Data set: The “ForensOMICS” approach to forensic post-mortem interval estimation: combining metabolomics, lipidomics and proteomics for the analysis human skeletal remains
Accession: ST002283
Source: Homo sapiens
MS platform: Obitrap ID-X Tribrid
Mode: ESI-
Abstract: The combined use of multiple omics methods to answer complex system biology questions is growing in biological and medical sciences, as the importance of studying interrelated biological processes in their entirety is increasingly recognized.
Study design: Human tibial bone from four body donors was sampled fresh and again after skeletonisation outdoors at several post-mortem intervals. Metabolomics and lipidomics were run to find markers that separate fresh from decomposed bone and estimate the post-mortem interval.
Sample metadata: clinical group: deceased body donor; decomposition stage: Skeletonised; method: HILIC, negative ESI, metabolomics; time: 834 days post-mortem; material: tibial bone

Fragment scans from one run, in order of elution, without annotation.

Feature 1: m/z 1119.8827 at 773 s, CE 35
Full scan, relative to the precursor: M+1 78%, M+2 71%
>25%: 941.781 | <25%: 122.990, 183.003, 289.753, 344.864, 385.448, 401.388, 602.663, 641.318, 1001.119

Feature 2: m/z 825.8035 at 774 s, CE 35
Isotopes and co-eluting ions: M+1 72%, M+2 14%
>25%: 255.231, 825.803 | <25%: 194.909, 197.165, 224.938, 393.962, 416.083, 522.203, 582.656, 603.011

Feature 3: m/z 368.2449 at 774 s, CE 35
>25%: 86.894, 138.095, 172.117, 199.045, 224.076, 261.277, 296.097, 299.735, 324.092, 332.785

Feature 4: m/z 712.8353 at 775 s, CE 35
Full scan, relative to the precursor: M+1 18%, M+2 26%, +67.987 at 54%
>25%: 174.956, 217.256, 304.914, 372.901, 440.888 | <25%: 123.040, 194.844, 220.880, 320.066, 498.127

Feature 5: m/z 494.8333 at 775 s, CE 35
>25%: 95.988, 154.898, 164.926, 197.987, 222.886, 421.282

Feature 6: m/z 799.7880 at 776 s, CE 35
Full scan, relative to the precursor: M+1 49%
>25%: 255.231, 799.788 | <25%: 100.937, 123.013, 124.118, 184.220, 227.200, 492.259, 526.887, 609.183

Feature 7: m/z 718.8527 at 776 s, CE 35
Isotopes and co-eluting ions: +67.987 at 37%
>25%: 174.956, 175.034, 242.944, 378.918, 706.141 | <25%: 121.155, 122.970, 123.027, 148.971, 457.037

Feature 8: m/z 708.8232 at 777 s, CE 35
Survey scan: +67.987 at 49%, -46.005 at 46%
>25%: 164.927, 166.185, 174.956, 212.993, 242.943, 347.674, 368.891, 510.598, 535.568, 550.748

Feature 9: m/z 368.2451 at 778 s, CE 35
>25%: 93.900, 201.107, 224.076, 240.015, 272.204, 275.077, 294.333, 296.097, 310.230, 324.091

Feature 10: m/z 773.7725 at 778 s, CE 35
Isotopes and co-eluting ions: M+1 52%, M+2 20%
>25%: 255.231, 595.383, 727.476, 773.771 | <25%: 93.013, 126.853, 227.200

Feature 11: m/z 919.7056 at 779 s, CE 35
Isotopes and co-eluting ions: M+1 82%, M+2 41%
>25%: 742.606, 874.701 | <25%: 610.512, 628.520, 741.603, 760.617

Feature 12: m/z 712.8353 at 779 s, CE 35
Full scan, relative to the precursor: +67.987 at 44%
>25%: 174.956, 304.914, 440.890 | <25%: 164.084, 341.901, 348.857, 351.937, 358.287, 372.901, 402.747

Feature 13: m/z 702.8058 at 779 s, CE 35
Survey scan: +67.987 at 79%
>25%: 106.852, 123.054, 128.155, 164.927, 164.998, 174.956, 294.884, 304.915, 622.869

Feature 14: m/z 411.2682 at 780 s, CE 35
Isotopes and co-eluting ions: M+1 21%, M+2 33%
>25%: 78.918, 83.002, 93.064, 123.049, 191.804, 261.266, 280.219, 309.979

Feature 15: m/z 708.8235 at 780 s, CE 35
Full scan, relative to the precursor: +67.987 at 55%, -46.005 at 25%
>25%: 88.897, 111.050, 164.927, 174.956, 190.775, 236.793, 327.727, 341.970, 352.414, 582.628

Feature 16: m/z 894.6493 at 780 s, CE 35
>25%: 100.935, 122.933, 125.123, 187.044, 195.222, 246.870, 259.915, 733.049, 814.709, 891.555

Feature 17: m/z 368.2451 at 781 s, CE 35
>25%: 73.090, 86.940, 103.914, 117.924, 224.076, 296.096, 324.092

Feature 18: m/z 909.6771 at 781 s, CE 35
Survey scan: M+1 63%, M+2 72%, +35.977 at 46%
>25%: 108.879, 118.010, 124.962, 128.984, 173.145, 192.051, 267.337, 398.151, 490.042, 552.019

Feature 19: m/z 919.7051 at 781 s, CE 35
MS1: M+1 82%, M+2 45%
>25%: 742.607, 874.702 | <25%: 610.510, 741.605

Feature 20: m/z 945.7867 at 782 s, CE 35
>25%: 112.985, 945.786 | <25%: 201.115, 261.175, 316.828, 358.187, 547.827, 690.021, 757.349, 819.575

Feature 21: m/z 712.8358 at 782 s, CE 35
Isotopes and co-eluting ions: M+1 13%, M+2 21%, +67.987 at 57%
>25%: 174.956, 304.914, 372.901 | <25%: 96.076, 181.999, 217.164, 232.883, 249.139, 277.804, 440.889

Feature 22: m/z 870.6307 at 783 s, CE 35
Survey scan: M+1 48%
>25%: 241.140, 248.735, 299.797, 338.231, 362.026, 563.008, 581.128, 620.419, 625.069, 685.720

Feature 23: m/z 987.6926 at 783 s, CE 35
>25%: 941.780 | <25%: 112.985, 189.894, 227.968, 272.774, 351.815, 372.121, 537.959, 687.481, 819.580

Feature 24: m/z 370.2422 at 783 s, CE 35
>25%: 75.080, 112.150, 112.985, 120.983, 130.981, 215.054, 254.778, 324.009, 355.708

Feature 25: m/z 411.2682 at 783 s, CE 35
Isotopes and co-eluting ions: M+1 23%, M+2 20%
>25%: 78.918, 173.404 | <25%: 73.531, 76.623, 90.126, 102.281, 123.053, 217.667

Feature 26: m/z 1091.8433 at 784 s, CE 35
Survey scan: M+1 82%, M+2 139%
>25%: 148.193, 284.996, 303.255, 347.167, 359.369, 515.264, 554.896, 617.076, 723.462, 894.507

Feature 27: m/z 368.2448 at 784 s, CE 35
>25%: 62.066, 78.922, 79.967, 106.862, 224.076, 238.120, 322.913, 324.092, 357.879

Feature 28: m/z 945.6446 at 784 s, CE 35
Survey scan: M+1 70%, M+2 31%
>25%: 98.106, 104.003, 112.985, 115.146, 122.999, 136.103, 173.176, 174.983, 194.035, 387.142

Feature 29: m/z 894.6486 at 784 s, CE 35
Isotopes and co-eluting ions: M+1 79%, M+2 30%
>25%: 121.045, 122.977, 216.930, 226.998, 321.876, 393.740, 838.282, 891.863

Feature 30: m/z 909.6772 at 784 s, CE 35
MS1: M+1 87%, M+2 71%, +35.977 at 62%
>25%: 97.134, 97.941, 120.900, 122.959, 272.233, 508.884, 562.526, 654.854
